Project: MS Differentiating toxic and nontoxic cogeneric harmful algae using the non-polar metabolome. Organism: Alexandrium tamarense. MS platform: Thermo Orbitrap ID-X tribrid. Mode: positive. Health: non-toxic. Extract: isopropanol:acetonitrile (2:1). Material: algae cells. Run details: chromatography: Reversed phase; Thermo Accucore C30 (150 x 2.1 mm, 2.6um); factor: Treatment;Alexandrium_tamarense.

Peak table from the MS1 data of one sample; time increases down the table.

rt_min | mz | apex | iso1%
5.72 | 988.724 | 6.8e5 | 62
5.72 | 1847.238 | 6.8e5 | 122
5.72 | 665.533 | 5.0e5 | 32
5.72 | 1058.802 | 4.5e5 | 95
5.72 | 1072.817 | 3.8e5 | 90
5.72 | 1526.075 | 3.7e5 | 126
5.72 | 1507.155 | 3.6e5 | 106
5.72 | 688.587 | 3.5e5 | 35
5.72 | 1295.923 | 3.4e5 | 66
5.73 | 1420.050 | 8.9e5 | 121
5.73 | 820.714 | 8.2e5 | 58
5.73 | 801.607 | 2.8e5 | -
5.73 | 1016.755 | 2.6e5 | 87
5.74 | 733.609 | 2.2e6 | 52
5.74 | 778.667 | 9.6e5 | 51
5.74 | 834.730 | 4.4e5 | 59
5.74 | 936.622 | 3.9e5 | 66
5.75 | 767.581 | 9.1e5 | 33
5.75 | 1012.637 | 3.5e5 | 87
5.76 | 1043.670 | 6.6e5 | 35
5.76 | 1029.654 | 6.3e5 | 39
5.76 | 910.523 | 5.8e5 | 38
5.76 | 1054.684 | 4.8e5 | 74
5.77 | 1900.071 | 6.8e5 | 113
5.77 | 1965.194 | 5.1e5 | 150
5.77 | 1846.064 | 3.8e5 | 170
5.77 | 964.531 | 3.1e5 | 43
5.77 | 1979.209 | 3.0e5 | 175
5.79 | 766.577 | 1.6e6 | -
5.79 | 1029.518 | 4.4e5 | 78
5.79 | 820.688 | 3.3e5 | 52
5.80 | 1038.739 | 9.7e5 | 68
5.80 | 794.609 | 2.6e5 | -
5.81 | 1108.818 | 1.1e6 | 70
5.81 | 1066.771 | 7.4e5 | 61
5.81 | 1122.833 | 7.0e5 | 73
5.81 | 771.533 | 2.8e5 | -
5.82 | 566.551 | 2.7e6 | 35
5.82 | 548.540 | 8.1e5 | 43
5.82 | 806.591 | 6.3e5 | 53
5.82 | 653.656 | 3.9e5 | 47
5.83 | 1042.674 | 9.4e5 | -
5.83 | 588.533 | 6.5e5 | 45
5.83 | 644.561 | 3.8e5 | 52
5.83 | 649.517 | 2.7e5 | 41
5.83 | 812.619 | 2.6e5 | 58
5.84 | 998.598 | 3.5e5 | -
5.85 | 758.222 | 2.1e6 | 55
5.85 | 540.499 | 3.3e5 | -
5.86 | 984.606 | 1.2e6 | 73
5.86 | 568.530 | 8.5e5 | 43
5.86 | 763.759 | 6.6e5 | 54
5.86 | 523.472 | 6.5e5 | 33
5.86 | 610.577 | 5.3e5 | 37
5.86 | 545.454 | 4.1e5 | 37
5.86 | 999.602 | 2.6e5 | 45
5.87 | 610.541 | 2.6e6 | 41
5.87 | 1208.003 | 2.7e5 | 65
5.88 | 615.496 | 1.5e6 | 38
5.89 | 507.525 | 3.2e5 | 38
5.97 | 865.512 | 9.2e5 | 71
5.97 | 814.619 | 4.6e5 | 56
5.97 | 800.604 | 3.5e5 | 48
5.98 | 958.771 | 7.8e5 | 61
5.98 | 972.786 | 4.8e5 | 67
5.98 | 916.724 | 3.2e5 | 58
5.98 | 888.693 | 3.2e5 | 59
6.01 | 393.298 | 3.9e5 | -
6.02 | 917.579 | 3.8e5 | 77
6.06 | 1084.839 | 4.9e5 | 73
6.08 | 664.603 | 3.3e5 | 48
6.09 | 1008.786 | 1.0e6 | 65
6.09 | 938.708 | 5.0e5 | 55
6.09 | 943.663 | 2.9e5 | 62
6.09 | 814.619 | 9.9e5 | 54
6.09 | 800.604 | 7.0e5 | 47
6.09 | 1022.802 | 6.3e5 | 73
6.09 | 966.739 | 4.9e5 | 57
6.09 | 786.588 | 3.5e5 | 47
6.09 | 980.797 | 2.9e5 | 58
6.13 | 646.577 | 7.2e5 | 48
6.13 | 651.532 | 6.1e5 | 42
6.13 | 674.608 | 4.4e5 | 46
6.13 | 613.624 | 3.5e5 | 50
6.13 | 683.570 | 3.4e5 | 49
6.14 | 590.548 | 2.4e6 | 39
6.14 | 655.671 | 8.5e5 | 40
6.14 | 669.687 | 5.7e5 | 39
6.14 | 661.588 | 3.2e5 | 36
6.15 | 709.586 | 7.4e5 | 51
6.15 | 687.604 | 6.5e5 | 49
6.15 | 732.662 | 4.5e5 | 58
6.15 | 774.708 | 4.5e5 | 54
6.18 | 820.606 | 3.9e5 | 53
6.18 | 966.572 | 3.6e5 | -
6.19 | 610.625 | 1.5e6 | 38
6.19 | 967.579 | 1.3e6 | 78
6.19 | 587.549 | 7.2e5 | 40
6.20 | 1054.684 | 6.9e5 | 75
6.20 | 1068.700 | 5.0e5 | 77
6.22 | 566.514 | 3.3e5 | 37
6.22 | 571.470 | 2.7e5 | 41
6.22 | 970.663 | 2.6e5 | 78
6.23 | 594.546 | 4.0e5 | 39
6.24 | 912.729 | 3.0e5 | 46
6.26 | 936.771 | 3.6e5 | 59
6.27 | 837.516 | 4.1e5 | 50
6.27 | 1654.137 | 3.2e5 | 114
6.29 | 1184.870 | 3.0e5 | 67
6.32 | 965.480 | 2.6e6 | 69
6.32 | 1044.619 | 1.8e6 | 77
6.32 | 959.493 | 1.7e6 | 75
6.32 | 691.527 | 7.2e5 | 50
6.32 | 942.491 | 6.0e5 | -
6.32 | 988.556 | 5.4e5 | 75
6.32 | 1015.792 | 3.2e5 | 51
6.32 | 1033.468 | 2.8e5 | 78
6.33 | 714.603 | 4.8e5 | 52
6.33 | 922.771 | 4.7e5 | 41
6.33 | 914.708 | 3.6e5 | 70
6.33 | 838.677 | 3.6e5 | 62
6.33 | 947.492 | 3.4e5 | 60
6.33 | 998.802 | 2.9e5 | 61
6.34 | 908.755 | 6.2e5 | 65
6.34 | 984.786 | 4.7e5 | 71
6.34 | 866.708 | 3.1e5 | 62
6.34 | 649.517 | 1.1e6 | 47
6.34 | 672.593 | 6.2e5 | 55
6.34 | 660.556 | 2.9e5 | 41
6.34 | 951.584 | 2.6e5 | 70
6.35 | 677.656 | 1.2e6 | 45
6.35 | 590.551 | 1.0e6 | 43
6.35 | 635.609 | 9.3e5 | 39
6.35 | 691.671 | 6.0e5 | 45
6.35 | 900.729 | 5.6e5 | 65
6.35 | 607.577 | 4.4e5 | 37
6.35 | 1354.897 | 3.8e5 | 69
6.36 | 612.533 | 5.6e5 | 53
6.36 | 1454.929 | 5.4e5 | 91
6.37 | 1554.106 | 1.3e6 | 89
6.37 | 480.514 | 7.3e5 | 40
6.37 | 1210.943 | 3.6e5 | 84
6.39 | 1166.787 | 1.6e6 | 74
6.40 | 906.661 | 1.3e6 | 61
6.40 | 948.708 | 4.2e5 | 58
6.41 | 967.579 | 1.1e6 | 75
6.41 | 883.585 | 9.0e5 | 65
6.41 | 987.448 | 5.3e5 | 62
6.41 | 892.745 | 4.0e5 | 49
6.41 | 1054.684 | 3.4e5 | 74
6.41 | 1070.823 | 3.2e5 | 87
6.41 | 1090.755 | 3.0e5 | 80
6.42 | 911.745 | 4.4e5 | 71
6.43 | 1092.738 | 7.9e5 | 81
6.43 | 506.530 | 3.5e5 | 37
6.44 | 437.345 | 4.9e5 | -
6.44 | 1214.917 | 4.1e5 | 74
6.44 | 762.709 | 4.0e5 | 49
6.44 | 876.729 | 2.9e5 | 63
6.45 | 832.241 | 1.2e6 | 49
6.45 | 675.604 | 9.6e5 | 44
6.45 | 697.586 | 8.9e5 | 45
6.45 | 1264.933 | 6.3e5 | 103
6.45 | 720.662 | 5.2e5 | 42
6.45 | 776.598 | 3.3e5 | -
6.46 | 746.677 | 1.6e6 | 43
6.46 | 788.724 | 1.3e6 | 53
6.46 | 1380.913 | 1.1e6 | 95
6.46 | 1280.882 | 7.8e5 | 78
6.46 | 802.740 | 5.4e5 | 55
6.46 | 1292.108 | 3.4e5 | 63
6.46 | 981.773 | 2.7e5 | 65
6.46 | 586.541 | 2.0e6 | 36
6.46 | 436.342 | 1.8e6 | -
6.46 | 1066.755 | 1.0e6 | 67
6.46 | 1094.753 | 7.8e5 | 71
6.46 | 551.503 | 5.5e5 | 44
6.46 | 659.483 | 5.2e5 | 38
6.46 | 1147.908 | 5.0e5 | 85
6.46 | 1155.047 | 4.2e5 | 95
6.46 | 458.420 | 4.1e5 | -
6.47 | 416.373 | 5.2e5 | 36
6.47 | 960.786 | 3.5e5 | 65
6.47 | 313.274 | 3.4e5 | 19
6.47 | 890.708 | 3.3e5 | 52
6.47 | 1474.953 | 3.0e5 | 103
6.48 | 1186.018 | 2.1e6 | 87
6.48 | 577.519 | 5.0e5 | 49
6.48 | 899.818 | 2.7e5 | 51
6.49 | 1212.034 | 9.0e5 | 83
6.49 | 766.635 | 5.7e5 | 68
6.49 | 986.802 | 4.8e5 | -
6.49 | 554.598 | 4.6e5 | 40
6.49 | 916.724 | 4.1e5 | 57
6.49 | 685.499 | 3.0e5 | 45
6.50 | 743.559 | 1.7e6 | 49
6.50 | 1000.817 | 3.6e5 | -
6.51 | 924.728 | 3.4e5 | 50
6.52 | 535.556 | 5.9e5 | 44
6.52 | 622.661 | 5.3e5 | 46
6.52 | 636.677 | 4.7e5 | 29
6.52 | 753.522 | 3.4e5 | 55
6.52 | 777.601 | 2.7e5 | -
6.52 | 525.488 | 2.6e5 | -
6.53 | 764.619 | 6.9e5 | 54
6.53 | 693.564 | 3.9e5 | -
6.53 | 1304.881 | 3.4e5 | 71
6.53 | 1210.789 | 3.1e5 | 63
6.53 | 173.449 | 2.9e5 | -
6.53 | 1273.939 | 2.7e5 | 114
6.54 | 895.621 | 1.9e6 | 70
6.54 | 918.698 | 9.5e5 | 87
6.54 | 848.719 | 3.2e5 | -
6.54 | 856.703 | 3.2e5 | 55
6.55 | 1355.805 | 4.2e5 | 90
6.55 | 662.572 | 3.9e5 | 36
6.55 | 849.722 | 3.0e5 | -
6.56 | 791.790 | 6.4e5 | 72
6.56 | 898.712 | 3.1e5 | -
6.56 | 1458.085 | 3.0e5 | 104
6.57 | 1121.726 | 8.5e5 | 88
6.57 | 973.509 | 5.2e5 | 49
6.57 | 1144.769 | 4.4e5 | 73
6.57 | 1372.832 | 3.0e5 | 93
6.57 | 879.600 | 2.6e5 | -
6.57 | 950.723 | 1.4e6 | 71
6.57 | 907.656 | 7.6e5 | 55
6.57 | 901.575 | 3.3e5 | 54
6.57 | 899.717 | 2.9e5 | -
6.58 | 964.739 | 1.0e6 | 60
6.58 | 826.713 | 9.7e5 | 52
6.58 | 852.671 | 7.6e5 | 59
6.58 | 691.671 | 4.7e5 | 52
6.58 | 604.566 | 4.6e5 | 58
6.58 | 698.608 | 4.5e5 | 56
6.58 | 868.645 | 4.0e5 | 73
6.58 | 892.645 | 3.9e5 | 81
6.58 | 857.627 | 3.8e5 | 55
6.58 | 705.687 | 3.0e5 | 42
6.58 | 881.706 | 2.6e5 | -
6.59 | 1016.740 | 7.5e5 | 58
6.59 | 1142.787 | 7.2e5 | 85
6.59 | 715.545 | 6.9e5 | 53
6.59 | 1090.755 | 4.5e5 | 78
6.60 | 986.802 | 1.5e6 | 66
6.60 | 916.724 | 1.1e6 | 55
6.60 | 1000.817 | 8.9e5 | 80
6.60 | 944.755 | 4.2e5 | 75
6.61 | 413.266 | 1.2e6 | 29
6.61 | 479.392 | 1.1e6 | -
6.61 | 921.679 | 3.9e5 | 64
6.61 | 1164.901 | 3.5e5 | 62
6.61 | 753.522 | 3.1e5 | -
6.62 | 748.567 | 1.3e6 | 46
6.62 | 568.530 | 1.3e6 | 43
6.62 | 638.608 | 1.2e6 | 44
6.62 | 596.561 | 1.2e6 | 35
6.62 | 573.485 | 8.0e5 | 40
6.62 | 814.619 | 5.4e5 | 78
6.62 | 652.624 | 5.3e5 | 44
6.62 | 493.408 | 4.9e5 | 18
6.62 | 448.327 | 3.0e5 | -
6.62 | 595.541 | 2.9e5 | 51
6.62 | 464.373 | 2.9e5 | -
6.63 | 928.760 | 1.7e6 | 70
6.63 | 551.503 | 1.4e6 | 40
6.63 | 800.604 | 7.3e5 | 58
6.63 | 693.564 | 2.8e5 | 53
6.64 | 971.695 | 5.0e5 | 68
6.64 | 1196.927 | 4.7e5 | 89
6.64 | 852.540 | 2.6e5 | -
6.65 | 1036.818 | 2.4e6 | 76
6.65 | 1050.833 | 1.6e6 | 68
6.65 | 886.713 | 9.8e5 | 58
6.65 | 994.771 | 6.5e5 | 62
6.65 | 1403.874 | 6.1e5 | 97
6.65 | 1147.909 | 3.6e5 | 68
6.65 | 1404.376 | 3.4e5 | 174
6.65 | 808.095 | 2.9e5 | -
6.65 | 1456.070 | 2.7e5 | 110
6.66 | 1369.821 | 1.7e6 | 85
6.66 | 1250.917 | 1.6e6 | 91
6.66 | 1386.848 | 1.3e6 | 94
6.66 | 1200.901 | 9.1e5 | 81
6.66 | 876.672 | 7.6e5 | -
6.66 | 906.718 | 7.5e5 | 63
6.66 | 1142.953 | 6.4e5 | 83
6.66 | 1168.802 | 5.9e5 | 72
6.66 | 1258.329 | 3.9e5 | 34
6.66 | 992.755 | 3.8e5 | 60
6.66 | 1062.833 | 3.6e5 | 72
6.66 | 750.582 | 3.0e5 | 55
6.66 | 1258.827 | 2.8e5 | 49
6.66 | 853.547 | 2.6e5 | 61
6.66 | 883.643 | 2.6e5 | -
6.67 | 798.640 | 1.5e6 | 50
6.67 | 878.687 | 1.4e6 | 62
6.67 | 1092.771 | 1.2e6 | 58
6.67 | 1144.802 | 1.1e6 | 84
6.67 | 903.563 | 9.0e5 | -
6.67 | 688.609 | 6.1e5 | 54
6.67 | 731.540 | 4.0e5 | 46
6.67 | 854.687 | 3.1e5 | 58
6.67 | 1805.203 | 3.1e5 | 98
6.67 | 764.640 | 2.9e5 | 48
6.68 | 1099.709 | 2.2e6 | 69
6.68 | 904.703 | 1.0e6 | 53
6.68 | 862.713 | 9.6e5 | 55
6.68 | 1097.751 | 5.4e5 | 69
6.68 | 956.734 | 4.9e5 | 65
6.68 | 1098.755 | 4.1e5 | -
6.68 | 1164.832 | 3.3e5 | 86
6.68 | 1658.654 | 3.0e5 | 132
6.69 | 934.692 | 1.3e6 | 64
6.69 | 830.630 | 1.2e6 | 61
6.69 | 1120.769 | 1.2e6 | 61
6.69 | 1121.691 | 8.0e5 | 75
6.69 | 976.739 | 6.2e5 | 50
6.69 | 1178.847 | 2.9e5 | 60
6.69 | 948.729 | 2.8e5 | -
6.69 | 598.577 | 2.6e5 | -
6.69 | 910.693 | 2.3e6 | 62
6.69 | 952.739 | 1.2e6 | 67
6.69 | 911.617 | 6.2e5 | -
6.69 | 806.687 | 4.7e5 | 65
6.69 | 990.754 | 3.6e5 | 59
6.69 | 1068.771 | 3.4e5 | 92
6.69 | 1112.870 | 3.0e5 | 90
6.69 | 933.671 | 2.7e5 | -
6.70 | 906.260 | 2.0e6 | 66
6.70 | 894.661 | 1.0e6 | 41
6.71 | 974.673 | 4.5e5 | 57
6.71 | 856.645 | 4.3e5 | 58
6.72 | 1138.834 | 7.7e5 | 106
6.73 | 1289.864 | 1.9e6 | 66
6.73 | 1824.450 | 1.8e6 | 127
6.73 | 1799.290 | 1.1e6 | 105
6.73 | 1002.698 | 1.0e6 | 54
6.73 | 782.645 | 9.8e5 | 58
6.73 | 1272.838 | 9.7e5 | 80
6.73 | 935.212 | 4.9e5 | -
6.73 | 1308.913 | 3.9e5 | 101
6.73 | 988.689 | 3.7e5 | 45
6.73 | 1192.880 | 3.5e5 | 58
6.74 | 866.708 | 1.6e6 | 61
6.74 | 694.719 | 1.2e6 | 69
6.74 | 173.448 | 7.9e5 | -
6.74 | 909.551 | 6.0e5 | 69
6.74 | 1047.818 | 5.9e5 | 95
6.74 | 1761.402 | 5.8e5 | 97
6.74 | 904.940 | 4.2e5 | -
6.74 | 920.620 | 3.9e5 | -
6.74 | 1847.437 | 3.6e5 | -
6.74 | 921.634 | 2.9e5 | -
6.75 | 812.698 | 2.3e6 | 48
6.75 | 680.703 | 1.9e6 | 40
6.75 | 936.786 | 1.5e6 | 53
6.75 | 1022.754 | 6.6e5 | -
6.75 | 892.724 | 5.7e5 | -
6.75 | 910.712 | 5.5e5 | -
6.75 | 1777.355 | 5.3e5 | 111
6.75 | 962.802 | 4.2e5 | -
6.75 | 638.656 | 3.2e5 | -
6.75 | 977.821 | 2.7e5 | -
6.76 | 1382.928 | 1.8e6 | 68
6.76 | 876.672 | 1.0e6 | 62
6.76 | 950.802 | 9.4e5 | 72
6.76 | 1150.885 | 7.3e5 | 73
6.76 | 1218.860 | 5.9e5 | 63
6.76 | 1549.056 | 3.9e5 | -
6.76 | 938.723 | 3.6e5 | -
6.76 | 680.480 | 3.5e5 | -
6.77 | 910.693 | 2.5e6 | 72
6.77 | 1099.742 | 6.3e5 | 107
6.78 | 714.603 | 2.4e6 | 62
6.78 | 966.754 | 1.8e6 | 70
6.78 | 832.645 | 9.1e5 | -
6.78 | 1120.802 | 8.1e5 | 92
6.78 | 870.661 | 6.3e5 | 75
6.78 | 804.671 | 6.1e5 | -
6.78 | 1332.912 | 3.8e5 | -
6.78 | 920.776 | 3.0e5 | -
6.78 | 1797.303 | 2.9e5 | -
6.79 | 880.703 | 8.5e5 | 66
6.79 | 1246.849 | 5.7e5 | 90
6.80 | 920.676 | 2.1e6 | 59
6.80 | 959.687 | 2.1e6 | 46
6.80 | 1192.932 | 1.2e6 | 55
6.80 | 913.632 | 8.2e5 | 49
6.80 | 988.739 | 7.3e5 | 57
6.80 | 834.713 | 6.9e5 | 59
6.80 | 974.723 | 6.5e5 | 51
6.80 | 988.818 | 5.0e5 | 79
6.80 | 918.739 | 4.9e5 | 70
6.80 | 1448.020 | 4.9e5 | 55
6.80 | 953.605 | 4.7e5 | 82
6.80 | 1847.320 | 3.4e5 | 155
6.80 | 900.729 | 3.3e5 | 83
6.80 | 1852.274 | 3.1e5 | -
6.80 | 946.692 | 2.9e5 | -
